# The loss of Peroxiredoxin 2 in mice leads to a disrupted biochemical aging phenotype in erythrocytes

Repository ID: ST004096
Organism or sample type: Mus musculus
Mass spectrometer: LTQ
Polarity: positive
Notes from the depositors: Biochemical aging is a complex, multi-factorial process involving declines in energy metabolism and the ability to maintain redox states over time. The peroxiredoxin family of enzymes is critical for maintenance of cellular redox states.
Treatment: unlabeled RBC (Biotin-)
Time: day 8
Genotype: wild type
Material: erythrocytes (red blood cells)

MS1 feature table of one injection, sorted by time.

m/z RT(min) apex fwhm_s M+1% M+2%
492.4 5.24 1.4e4 4 - -
366.3 5.24 7.4e4 4 - -
258.1 5.24 6.5e4 2 - -
358.2 5.24 6.5e4 3 - -
245.3 5.24 6.1e4 5 - -
826.5 5.24 5.7e4 4 63 -
363.2 5.24 5.3e4 2 - -
293.0 5.24 4.7e4 2 - -
548.3 5.24 3.3e4 3 - -
415.7 5.24 3.0e4 2 - -
803.6 5.24 2.8e4 4 81 -
691.2 5.24 2.8e4 4 - -
517.5 5.24 2.2e4 3 - -
682.4 5.24 2.1e4 3 - -
577.6 5.24 1.9e4 3 - -
537.2 5.24 1.9e4 2 - -
306.2 5.24 1.7e4 2 - -
623.1 5.24 1.6e4 8 - -
561.8 5.24 1.5e4 3 - -
222.2 5.24 1.1e4 4 - -
265.3 5.25 6.2e4 2 - -
806.4 5.25 5.1e4 3 - -
271.2 5.25 4.9e4 4 - -
796.5 5.25 3.9e4 2 39 -
449.4 5.25 3.9e4 4 - -
263.2 5.25 3.4e4 5 - -
266.2 5.25 2.6e4 3 - -
719.5 5.25 2.2e4 4 - -
167.0 5.26 7.7e4 47 - -
213.2 5.26 6.7e4 5 - -
315.2 5.26 3.6e4 5 - -
589.9 5.26 3.2e4 2 - -
646.6 5.26 3.0e4 2 - -
250.3 5.26 3.0e4 4 - -
333.4 5.26 2.9e4 6 - -
530.3 5.26 2.1e4 6 - -
781.2 5.26 2.0e4 3 - -
704.3 5.26 1.9e4 2 - -
685.8 5.26 1.9e4 3 - -
504.4 5.26 1.8e4 3 - -
475.1 5.26 1.8e4 4 - -
649.7 5.26 1.7e4 4 - -
645.5 5.26 1.4e4 2 - -
525.4 5.26 1.4e4 4 - -
272.1 5.26 9.0e4 2 - -
431.4 5.26 6.8e4 4 - -
437.6 5.26 5.4e4 5 - -
453.3 5.26 5.1e4 3 - -
427.2 5.26 4.7e4 2 - -
674.3 5.26 4.7e4 3 - -
255.2 5.26 4.4e4 5 - -
277.2 5.26 4.1e4 3 - -
850.5 5.26 3.5e4 2 - -
147.2 5.26 3.5e4 24 - -
739.3 5.26 3.4e4 3 - -
601.3 5.26 3.2e4 4 - -
787.7 5.26 3.0e4 4 - -
493.6 5.26 2.5e4 3 - -
364.2 5.26 2.2e4 2 - -
499.4 5.26 1.9e4 5 - -
610.1 5.26 1.6e4 6 - -
531.3 5.26 1.4e4 5 - -
132.2 5.26 1.2e4 7 - -
572.3 5.27 7.9e4 2 - -
839.0 5.27 6.5e4 2 - -
867.0 5.27 6.1e4 3 59 -
573.5 5.27 5.5e4 2 - -
828.3 5.27 4.0e4 4 - -
191.2 5.27 3.1e4 6 - -
562.3 5.27 1.6e4 5 - -
753.6 5.27 8.4e4 3 - -
344.2 5.27 6.1e4 3 - -
830.3 5.27 5.5e4 3 - -
728.4 5.27 4.3e4 3 - -
788.4 5.27 4.2e4 2 - -
789.3 5.27 4.2e4 2 - -
267.2 5.27 4.0e4 5 - -
480.3 5.27 2.9e4 3 - -
578.1 5.27 2.8e4 2 - -
470.3 5.27 2.5e4 4 - -
737.5 5.27 2.5e4 2 - -
722.1 5.27 2.4e4 2 - -
371.1 5.27 2.3e4 5 - -
705.8 5.27 2.3e4 2 - -
761.1 5.27 2.2e4 2 - -
486.2 5.27 1.3e4 4 - -
446.4 5.28 8.5e4 4 - -
751.5 5.28 7.3e4 2 - -
438.2 5.28 6.7e4 7 - -
862.0 5.28 6.4e4 2 - -
756.4 5.28 6.3e4 4 - -
641.3 5.28 3.5e4 3 - -
100.2 5.28 3.4e4 6 - -
602.3 5.28 2.6e4 3 - -
738.9 5.28 2.3e4 8 - -
592.1 5.28 2.2e4 3 - -
707.5 5.28 1.9e4 6 - -
604.6 5.28 1.8e4 2 - -
550.3 5.28 1.8e4 5 - -
227.2 5.29 5.4e4 6 - -
296.1 5.29 3.3e4 5 - -
683.3 5.29 2.7e4 5 - -
476.4 5.29 2.4e4 2 - -
736.7 5.29 1.6e4 4 - -
226.3 5.29 1.5e4 3 - -
855.8 5.29 9.2e4 3 - -
295.3 5.29 8.2e4 2 - -
829.1 5.29 6.5e4 5 - -
334.1 5.29 5.2e4 2 - -
833.3 5.29 5.0e4 5 - -
798.5 5.29 4.4e4 6 - -
712.3 5.29 4.3e4 4 - -
755.2 5.29 4.0e4 3 - -
451.1 5.29 3.9e4 4 - -
717.7 5.29 3.7e4 3 - -
688.3 5.29 3.5e4 4 - -
187.1 5.29 3.1e4 25 - -
842.2 5.29 3.0e4 4 - -
732.1 5.29 3.0e4 4 - -
294.2 5.29 2.9e4 10 - -
875.2 5.29 2.4e4 3 - -
876.6 5.29 2.2e4 3 - -
469.3 5.29 2.0e4 4 - -
581.2 5.29 1.8e4 4 - -
668.1 5.29 1.4e4 3 - -
713.3 5.30 9.4e4 2 46 19
278.4 5.30 8.0e4 7 - -
802.3 5.30 6.0e4 2 - -
409.1 5.30 4.1e4 6 - -
840.0 5.30 3.4e4 7 - -
573.8 5.30 3.2e4 4 - -
404.2 5.30 2.7e4 2 - -
878.3 5.30 2.5e4 2 - -
540.3 5.30 2.2e4 2 - -
582.4 5.30 2.0e4 3 - -
672.6 5.30 1.9e4 6 - -
620.5 5.30 1.7e4 3 - -
608.2 5.30 1.4e4 4 - -
852.5 5.31 8.6e4 6 - -
722.8 5.31 8.5e4 3 58 -
258.2 5.31 7.9e4 2 - -
305.2 5.31 6.0e4 3 - -
732.5 5.31 4.4e4 3 58 -
700.5 5.31 4.2e4 2 - -
724.7 5.31 3.9e4 5 - -
689.4 5.31 2.6e4 3 - -
743.6 5.31 2.4e4 3 - -
534.2 5.31 2.1e4 4 - -
529.8 5.31 1.9e4 4 - -
252.2 5.31 1.8e4 4 - -
497.3 5.31 1.7e4 7 - -
651.3 5.31 1.5e4 2 - -
851.9 5.31 7.5e4 4 - -
829.8 5.31 6.8e4 2 - -
832.4 5.31 5.9e4 5 - -
724.4 5.31 5.4e4 4 58 -
256.3 5.31 4.9e4 6 - -
874.4 5.31 4.0e4 7 - -
453.5 5.31 3.7e4 2 - -
747.2 5.31 3.0e4 4 - -
698.7 5.31 2.8e4 7 - -
733.0 5.31 2.7e4 6 - -
282.2 5.31 2.6e4 6 - -
589.3 5.31 2.5e4 4 - -
734.5 5.31 2.1e4 4 - -
868.3 5.31 2.0e4 4 - -
627.2 5.31 1.8e4 3 - -
693.4 5.31 1.7e4 3 - -
118.2 5.31 1.7e4 6 - -
882.8 5.31 1.4e4 6 - -
574.3 5.32 8.0e4 2 42 -
702.3 5.32 6.5e4 6 - -
727.8 5.32 5.7e4 3 - -
730.2 5.32 4.9e4 2 59 -
223.1 5.32 3.6e4 9 - -
575.1 5.32 3.6e4 2 - -
182.2 5.32 3.5e4 21 - -
840.7 5.32 2.0e4 7 - -
537.2 5.32 1.8e4 3 - -
238.3 5.32 1.8e4 5 - -
556.1 5.32 1.8e4 2 - -
671.3 5.32 1.4e4 3 - -
830.6 5.33 7.0e4 3 - -
727.2 5.33 5.0e4 2 - -
492.0 5.33 4.0e4 4 - -
348.2 5.33 2.0e4 5 - -
528.6 5.33 2.0e4 4 - -
667.2 5.33 1.5e4 5 - -
437.0 5.33 4.8e4 3 - -
136.2 5.33 3.8e4 25 - -
824.9 5.33 3.8e4 3 - -
310.2 5.33 3.7e4 13 - -
669.6 5.33 2.5e4 3 - -
560.6 5.33 2.1e4 3 - -
203.1 5.34 5.9e4 24 - -
378.2 5.34 5.9e4 5 - -
522.6 5.34 5.6e4 2 - -
286.1 5.34 5.6e4 10 - -
506.2 5.34 4.0e4 4 - -
194.2 5.34 3.0e4 9 - -
